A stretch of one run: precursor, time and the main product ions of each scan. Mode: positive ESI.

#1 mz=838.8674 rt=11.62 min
227.025/768,
295.035/90,
363.050/1000,
364.047/81,
431.059/909,
432.058/106,
499.067/325,
501.064/80,
567.079/181,
635.092/86

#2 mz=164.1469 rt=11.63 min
106.100/252,
107.109/188,
118.104/131,
120.120/696,
132.122/112,
134.139/819,
135.150/1000,
136.149/112,
149.169/375,
162.183/110

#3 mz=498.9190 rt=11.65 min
91.001/98,
158.199/67,
159.002/1000,
160.006/44,
227.007/979,
227.082/43,
232.128/40,
253.119/40,
287.226/51,
496.697/101

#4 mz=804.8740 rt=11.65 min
158.999/171,
227.008/1000,
228.009/161,
264.259/169,
295.013/222,
363.016/290,
431.027/239,
499.036/212,
567.027/222,
771.049/194

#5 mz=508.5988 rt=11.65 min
109.129/826,
159.004/899,
160.007/856,
180.120/826,
234.055/856,
277.725/841,
363.014/754,
371.252/797,
406.318/797,
505.497/1000

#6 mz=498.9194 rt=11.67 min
90.986/54,
158.975/1000,
162.955/42,
226.969/840,
227.966/106,
233.075/43,
291.171/52,
365.235/47,
390.181/49,
401.190/57

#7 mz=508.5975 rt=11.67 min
109.111/685,
158.980/726,
226.966/767,
242.308/1000,
243.962/740,
270.335/877,
284.176/877,
306.989/891,
371.193/740,
507.073/685

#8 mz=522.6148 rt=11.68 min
106.957/351,
158.972/339,
226.965/414,
270.325/333,
386.924/310,
389.191/345,
389.218/305,
456.379/316,
520.285/288,
520.633/1000

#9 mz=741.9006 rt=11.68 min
200.964/317,
226.968/568,
265.981/1000,
294.959/242,
336.953/295,
362.954/255,
401.970/335,
404.949/422,
738.644/242,
739.589/286

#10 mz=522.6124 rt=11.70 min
237.118/523,
243.163/593,
252.905/500,
252.984/581,
496.822/593,
506.285/604,
506.567/523,
519.300/535,
519.668/512,
520.621/1000

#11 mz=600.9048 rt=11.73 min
227.009/1000,
228.010/124,
295.013/236,
363.019/513,
398.194/113,
431.019/425,
467.102/119,
552.572/106,
562.649/167,
567.039/126

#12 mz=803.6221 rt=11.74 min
159.014/217,
227.027/1000,
229.031/174,
295.038/174,
431.065/360,
491.048/122,
499.070/285,
635.096/180,
703.108/134,
772.124/122

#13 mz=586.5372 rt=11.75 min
146.154/227,
159.013/568,
159.166/236,
169.154/240,
191.211/245,
227.027/1000,
227.931/236,
288.991/240,
355.028/232,
384.062/236

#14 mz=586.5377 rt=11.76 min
105.088/590,
109.120/606,
119.107/451,
158.988/844,
161.154/500,
200.982/992,
226.988/1000,
281.273/508,
336.986/852,
362.987/525

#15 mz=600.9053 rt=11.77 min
150.153/245,
158.994/195,
226.988/1000,
294.991/279,
362.989/829,
392.290/187,
430.988/321,
498.976/221,
498.986/216,
499.000/332

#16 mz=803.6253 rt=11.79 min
158.989/411,
226.988/1000,
294.991/214,
362.995/430,
363.996/229,
430.992/440,
498.986/344,
634.993/209,
664.622/221,
801.702/184

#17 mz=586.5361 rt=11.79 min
121.124/618,
158.988/1000,
165.156/691,
166.157/618,
173.159/536,
200.989/918,
226.990/954,
227.991/945,
243.977/545,
266.002/890

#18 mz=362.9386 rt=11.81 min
91.008/137,
109.141/94,
159.016/1000,
161.068/96,
227.027/287,
230.131/78,
272.290/81,
290.347/76,
305.226/91,
361.282/97

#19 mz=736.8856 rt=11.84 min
158.990/323,
226.990/1000,
294.986/271,
362.990/480,
430.989/631,
498.990/314,
566.974/363,
634.984/228,
702.979/255,
734.640/241

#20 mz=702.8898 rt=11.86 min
158.972/131,
226.963/1000,
227.965/69,
228.971/48,
294.955/155,
343.288/43,
362.947/222,
363.952/62,
430.941/149,
498.942/48

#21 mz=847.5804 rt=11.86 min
158.974/194,
226.960/511,
310.926/136,
779.504/143,
779.609/1000,
779.704/128,
780.613/491,
781.613/160,
782.610/162,
783.610/153

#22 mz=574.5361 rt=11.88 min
95.100/577,
174.981/682,
203.215/718,
294.994/635,
305.027/741,
383.382/1000,
388.415/682,
461.214/588,
558.601/588,
571.536/577

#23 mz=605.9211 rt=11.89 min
130.004/290,
198.003/242,
200.982/1000,
226.987/442,
236.272/155,
263.235/161,
266.008/420,
336.979/307,
376.180/169,
447.098/172

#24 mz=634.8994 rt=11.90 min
159.009/214,
227.014/1000,
228.022/99,
283.170/22,
285.307/21,
295.020/51,
355.276/30,
363.026/162,
481.416/27

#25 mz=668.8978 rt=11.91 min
159.008/235,
227.013/1000,
295.022/210,
305.231/169,
363.025/191,
431.036/325,
499.050/519,
567.046/381,
635.060/286,
666.747/271

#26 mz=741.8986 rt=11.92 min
159.007/275,
201.009/288,
227.013/582,
266.033/1000,
337.021/256,
363.037/294,
380.030/224,
402.044/280,
431.033/213,
685.619/229

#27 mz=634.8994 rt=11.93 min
159.016/203,
177.034/35,
227.027/1000,
228.030/52,
229.028/55,
295.042/110,
363.050/112,
364.049/34,
431.054/53

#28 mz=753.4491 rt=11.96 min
227.026/393,
402.078/206,
432.313/135,
685.670/1000,
686.674/907,
687.685/187,
688.701/156,
709.621/294,
711.624/131,
712.635/144

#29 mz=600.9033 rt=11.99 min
124.142/172,
159.016/234,
227.028/1000,
266.055/352,
273.239/156,
363.048/675,
431.057/656,
500.070/177,
552.638/167,
567.092/212

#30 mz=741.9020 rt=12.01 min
130.034/204,
137.138/233,
201.018/414,
227.024/1000,
266.051/867,
337.039/476,
363.053/291,
402.068/207,
405.047/201,
467.564/298

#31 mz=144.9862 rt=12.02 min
103.992/370,
105.991/416,
122.007/1000,
123.013/143,
124.007/481,
125.830/99,
130.131/65,
132.006/426,
134.005/534

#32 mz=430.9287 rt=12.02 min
91.011/154,
144.990/68,
159.017/1000,
160.021/80,
227.029/406,
231.099/112,
233.127/62,
251.135/60,
252.134/61,
271.166/76

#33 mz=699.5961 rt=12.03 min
159.018/83,
201.018/54,
227.029/1000,
227.899/44,
295.040/199,
296.057/44,
363.051/317,
431.066/120,
499.076/66,
630.808/112

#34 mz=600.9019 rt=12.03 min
159.017/218,
177.227/149,
201.023/152,
227.028/1000,
229.034/142,
351.390/144,
363.054/479,
431.063/435,
499.080/296,
567.090/274

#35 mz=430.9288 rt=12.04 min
91.001/149,
147.981/48,
159.004/1000,
161.006/66,
227.008/288,
232.097/55,
250.109/49,
297.149/57,
345.364/47,
350.230/46

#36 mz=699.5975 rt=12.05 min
145.993/36,
159.005/52,
175.997/40,
227.009/1000,
295.015/122,
363.018/124,
431.027/212,
488.991/36,
499.032/40,
630.750/87

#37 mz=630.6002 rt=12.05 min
159.004/213,
193.169/110,
216.979/112,
227.010/1000,
295.024/122,
363.022/138,
377.402/110,
431.028/150,
563.628/128,
584.689/108

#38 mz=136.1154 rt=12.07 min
57.029/77,
70.933/85,
93.066/75,
95.094/81,
104.054/71,
106.073/252,
120.091/429,
121.099/1000,
122.102/201,
134.107/175

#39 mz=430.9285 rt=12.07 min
90.984/58,
118.916/51,
146.948/58,
158.976/1000,
159.974/115,
188.128/53,
226.968/257,
229.040/76,
231.041/54,
233.052/60

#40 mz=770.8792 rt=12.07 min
158.976/94,
226.969/1000,
294.964/149,
362.956/847,
363.960/71,
430.951/357,
431.960/65,
498.944/146,
566.936/63,
634.928/116

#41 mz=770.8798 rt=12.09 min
150.148/64,
158.990/122,
226.987/1000,
227.988/98,
294.988/154,
362.986/432,
430.986/644,
431.987/122,
498.986/80,
566.985/62

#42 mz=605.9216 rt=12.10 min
130.008/233,
200.095/199,
200.983/1000,
217.106/166,
226.986/419,
266.003/588,
336.985/235,
401.000/151,
443.397/153,
603.488/151

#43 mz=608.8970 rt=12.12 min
135.042/163,
145.157/213,
159.023/307,
201.018/1000,
227.031/640,
243.001/161,
271.064/208,
337.040/235,
363.055/202,
607.110/161

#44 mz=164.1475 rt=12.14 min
106.102/139,
107.109/137,
108.116/135,
118.106/130,
120.126/373,
121.134/151,
134.143/447,
135.149/1000,
148.163/166,
149.169/364

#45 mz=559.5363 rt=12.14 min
201.022/421,
213.246/409,
216.992/341,
218.988/381,
227.027/1000,
288.268/347,
353.029/307,
357.264/312,
366.945/318,
557.970/312

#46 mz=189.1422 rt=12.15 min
93.091/123,
134.141/1000,
135.151/170,
148.161/173,
149.170/754,
150.173/291,
159.155/240,
173.159/162,
175.193/134,
187.192/193

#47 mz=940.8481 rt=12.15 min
227.028/1000,
363.052/505,
431.066/284,
433.062/185,
499.076/240,
567.076/171,
574.381/182,
606.109/155,
803.856/188,
873.141/163

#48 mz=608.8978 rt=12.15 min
159.019/160,
198.042/169,
201.018/1000,
202.027/143,
227.028/249,
266.052/203,
337.035/141,
337.058/147,
393.314/147,
606.445/125

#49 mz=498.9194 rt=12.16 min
91.008/107,
123.078/43,
159.017/1000,
160.018/83,
161.071/69,
201.777/47,
227.026/822,
228.035/63,
299.031/70,
496.763/47

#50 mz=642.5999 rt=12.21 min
150.178/122,
227.026/205,
243.004/198,
266.055/116,
269.316/134,
337.046/114,
405.048/126,
405.461/182,
639.714/1000,
640.724/624

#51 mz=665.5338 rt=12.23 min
159.022/667,
227.029/1000,
295.051/256,
391.315/163,
395.278/163,
431.054/346,
448.303/158,
662.846/223,
663.027/223,
663.833/504

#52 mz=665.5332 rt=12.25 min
159.020/328,
216.988/149,
217.009/219,
227.026/1000,
339.399/269,
353.366/222,
363.048/347,
383.009/160,
431.063/203,
663.828/283

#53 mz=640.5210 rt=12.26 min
107.125/467,
109.135/416,
159.018/753,
201.022/357,
227.028/1000,
235.017/377,
295.032/409,
313.384/851,
327.338/474,
337.055/448

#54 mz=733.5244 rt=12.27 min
159.020/569,
227.024/965,
229.038/163,
363.047/320,
431.059/279,
489.060/230,
665.737/1000,
666.743/387,
730.781/241,
731.596/171

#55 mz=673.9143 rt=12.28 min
201.017/878,
227.025/400,
242.999/227,
266.050/1000,
295.034/217,
337.036/525,
363.047/373,
431.055/373,
597.068/210,
653.851/207

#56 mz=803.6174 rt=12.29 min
159.014/406,
227.027/1000,
363.046/448,
431.050/871,
499.060/228,
522.761/284,
567.069/352,
665.735/313,
666.734/242,
703.104/234

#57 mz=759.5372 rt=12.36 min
215.139/230,
216.998/461,
227.029/667,
266.056/249,
363.049/515,
431.063/276,
623.743/288,
691.769/1000,
692.777/727,
693.772/354

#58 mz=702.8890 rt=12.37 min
159.017/135,
227.030/1000,
228.031/56,
245.083/27,
295.042/112,
363.053/371,
431.063/177,
439.101/25,
499.066/38,
635.091/30

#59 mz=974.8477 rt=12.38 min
227.027/716,
363.049/519,
431.066/990,
499.076/1000,
567.086/635,
635.096/427,
636.120/200,
703.107/538,
704.113/244,
972.053/260

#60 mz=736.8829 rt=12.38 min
159.018/253,
227.027/1000,
295.057/189,
363.050/308,
364.066/232,
431.065/384,
567.094/197,
635.096/224,
703.115/245,
734.909/195

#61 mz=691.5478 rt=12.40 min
136.155/169,
159.019/232,
216.997/533,
227.028/1000,
266.055/410,
267.082/205,
295.040/328,
623.718/226,
624.728/208,
689.795/175

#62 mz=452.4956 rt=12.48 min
159.026/797,
201.017/681,
206.196/884,
218.235/681,
233.119/739,
247.136/696,
277.271/841,
333.312/928,
373.284/710,
450.430/1000

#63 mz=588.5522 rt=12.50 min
159.018/450,
160.027/258,
201.021/1000,
227.027/528,
230.999/280,
266.052/368,
363.046/275,
405.058/275,
453.307/258,
455.331/352

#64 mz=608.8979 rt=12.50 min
95.117/196,
147.165/215,
159.017/362,
201.019/1000,
207.098/208,
227.024/353,
266.050/336,
337.038/234,
403.117/218,
570.568/186

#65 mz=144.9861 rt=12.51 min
103.990/391,
105.991/296,
106.006/53,
122.007/1000,
124.008/346,
124.030/180,
131.102/151,
132.005/512,
135.876/124

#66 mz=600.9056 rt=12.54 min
122.151/129,
124.008/160,
159.018/246,
201.027/195,
227.029/1000,
335.302/129,
363.055/557,
431.064/725,
499.066/248,
566.747/117

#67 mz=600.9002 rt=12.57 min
159.015/357,
227.028/1000,
363.054/609,
431.060/691,
449.070/127,
499.086/182,
567.084/171,
593.032/117,
598.123/127,
598.717/117

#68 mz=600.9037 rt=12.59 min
151.183/132,
159.014/490,
227.027/1000,
228.036/144,
229.048/160,
363.047/807,
400.399/130,
431.064/625,
499.071/252,
499.103/179

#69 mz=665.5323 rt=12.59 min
157.037/130,
223.051/171,
227.028/1000,
295.038/267,
353.022/137,
363.050/167,
394.052/132,
431.066/393,
557.069/128,
649.610/130

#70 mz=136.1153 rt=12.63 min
59.033/56,
91.092/71,
93.092/68,
94.096/120,
106.101/474,
108.115/72,
120.120/646,
121.129/1000,
122.133/71,
134.142/201

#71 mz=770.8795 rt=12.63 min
159.018/232,
227.028/1000,
228.036/83,
295.041/173,
363.050/650,
363.104/49,
364.055/80,
431.061/363,
499.078/113,
567.088/47

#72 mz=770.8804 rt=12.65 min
91.007/55,
159.013/78,
227.020/1000,
295.028/190,
363.037/503,
364.042/68,
431.047/372,
433.051/83,
499.059/115,
567.062/42

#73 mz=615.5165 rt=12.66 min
149.068/975,
220.169/696,
277.293/848,
313.370/1000,
332.384/747,
359.364/671,
396.352/797,
410.376/797,
555.579/747,
613.562/671

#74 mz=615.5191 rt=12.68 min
95.113/647,
130.015/868,
151.162/838,
216.971/736,
227.004/794,
282.354/662,
337.346/647,
341.225/647,
598.521/1000,
612.691/794

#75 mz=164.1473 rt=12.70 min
96.095/144,
120.099/243,
121.110/197,
133.110/156,
134.117/538,
135.125/1000,
136.130/307,
148.136/248,
149.142/550,
162.147/136

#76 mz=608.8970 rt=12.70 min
121.010/186,
135.023/197,
200.983/578,
226.987/468,
266.003/406,
294.976/206,
336.977/1000,
362.985/296,
404.985/335,
447.973/262

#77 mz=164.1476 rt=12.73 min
120.092/316,
121.094/202,
130.078/92,
134.109/1000,
135.115/887,
136.117/87,
148.124/247,
149.131/232,
149.978/86,
150.134/87

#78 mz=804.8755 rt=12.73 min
158.976/636,
226.971/1000,
254.182/175,
265.990/194,
362.961/334,
430.951/349,
498.942/190,
566.948/209,
665.599/217,
801.761/187

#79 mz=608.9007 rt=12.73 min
129.999/242,
200.968/765,
226.972/1000,
227.971/222,
242.943/218,
265.989/352,
328.258/208,
404.942/212,
605.702/215,
606.481/222

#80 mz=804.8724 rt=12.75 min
158.965/369,
226.955/1000,
362.943/441,
430.925/624,
431.927/336,
498.911/309,
566.894/536,
634.903/247,
770.923/237,
802.597/288

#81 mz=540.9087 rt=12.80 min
135.026/189,
200.987/1000,
216.964/195,
226.988/428,
266.006/585,
295.229/189,
336.985/299,
362.990/305,
402.004/299,
479.348/195

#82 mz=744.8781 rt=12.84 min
159.020/223,
227.031/804,
337.041/347,
363.054/234,
405.055/278,
431.071/381,
473.073/1000,
475.099/244,
541.078/254,
652.090/302

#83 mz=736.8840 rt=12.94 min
159.014/236,
227.023/1000,
295.034/202,
363.043/307,
431.056/409,
567.079/208,
667.749/125,
668.761/119,
670.820/119,
703.091/139

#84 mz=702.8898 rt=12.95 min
159.014/74,
227.025/1000,
228.027/44,
229.034/35,
295.035/176,
299.014/25,
363.044/309,
364.048/32,
431.053/199,
499.070/36

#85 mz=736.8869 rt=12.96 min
159.012/149,
227.023/1000,
363.044/321,
431.056/708,
499.065/142,
567.075/285,
635.086/125,
636.081/194,
667.745/125,
703.091/105

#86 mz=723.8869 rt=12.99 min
227.028/1000,
258.228/215,
266.054/222,
295.033/239,
363.047/293,
365.044/266,
381.243/249,
431.048/256,
567.067/235,
685.672/355

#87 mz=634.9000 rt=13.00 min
91.009/29,
159.016/198,
227.026/1000,
228.031/63,
295.035/89,
363.046/131,
431.057/30

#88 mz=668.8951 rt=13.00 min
159.014/154,
227.025/1000,
295.039/227,
363.048/358,
431.061/376,
499.069/139,
567.079/213,
635.095/172,
665.775/110,
666.781/121

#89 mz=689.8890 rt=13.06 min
159.016/337,
201.017/292,
227.027/1000,
337.040/571,
353.017/298,
363.050/544,
402.078/249,
405.058/234,
431.060/517,
541.077/362

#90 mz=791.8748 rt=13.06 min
159.015/614,
227.027/1000,
228.033/316,
363.050/233,
431.070/289,
473.065/269,
541.071/262,
567.072/472,
788.881/227,
789.856/233

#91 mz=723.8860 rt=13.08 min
159.016/317,
201.019/220,
227.027/1000,
266.055/245,
363.051/260,
431.063/578,
473.072/238,
541.081/262,
609.088/423,
635.093/240

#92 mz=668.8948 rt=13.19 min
158.985/207,
226.982/1000,
227.985/69,
294.981/53,
362.978/411,
430.974/360,
498.973/190,
566.970/237,
634.961/128,
635.954/52

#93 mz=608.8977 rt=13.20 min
158.987/89,
174.963/87,
176.047/74,
200.979/1000,
226.981/594,
242.958/172,
294.985/81,
336.974/151,
362.971/71,
430.982/85

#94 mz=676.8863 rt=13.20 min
158.986/158,
226.981/490,
242.955/222,
336.973/1000,
362.978/395,
404.972/488,
405.976/160,
430.976/300,
472.969/355,
566.969/295

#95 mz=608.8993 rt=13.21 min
90.979/60,
106.953/78,
158.961/69,
174.935/65,
200.950/1000,
201.958/69,
226.951/263,
242.925/136,
336.927/106,
362.929/107

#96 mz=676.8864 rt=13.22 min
158.964/90,
200.951/1000,
226.949/569,
242.926/140,
310.937/95,
336.924/809,
362.925/89,
404.919/230,
405.916/103,
430.914/159

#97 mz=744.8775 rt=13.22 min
158.962/355,
200.952/382,
226.949/1000,
242.923/324,
336.928/920,
362.930/310,
404.915/483,
472.907/226,
498.898/255,
696.867/189

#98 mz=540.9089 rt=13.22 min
133.099/87,
158.964/358,
181.091/90,
200.950/1000,
201.953/146,
202.951/92,
226.950/562,
238.903/95,
242.928/182,
336.928/163

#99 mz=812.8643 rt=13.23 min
200.952/365,
226.949/1000,
242.926/224,
362.924/293,
404.919/416,
430.919/280,
472.908/365,
492.899/247,
540.882/293,
566.891/238

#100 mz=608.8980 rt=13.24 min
158.982/243,
200.973/1000,
220.954/112,
226.975/327,
227.980/97,
242.945/93,
336.967/241,
350.930/88,
362.974/189,
430.974/82

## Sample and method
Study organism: Scleractinia
Mass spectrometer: maXis
Preparation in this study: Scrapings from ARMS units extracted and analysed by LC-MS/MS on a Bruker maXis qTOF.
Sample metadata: setting: coral reef with pH gradient, Papua New Guinea; material: ARMS unit scrapings; method: maXis qTOF LC-MS
Data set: Papua New Guinea pH gradient ARMS
Keywords: marine, coral, ARMS
Repository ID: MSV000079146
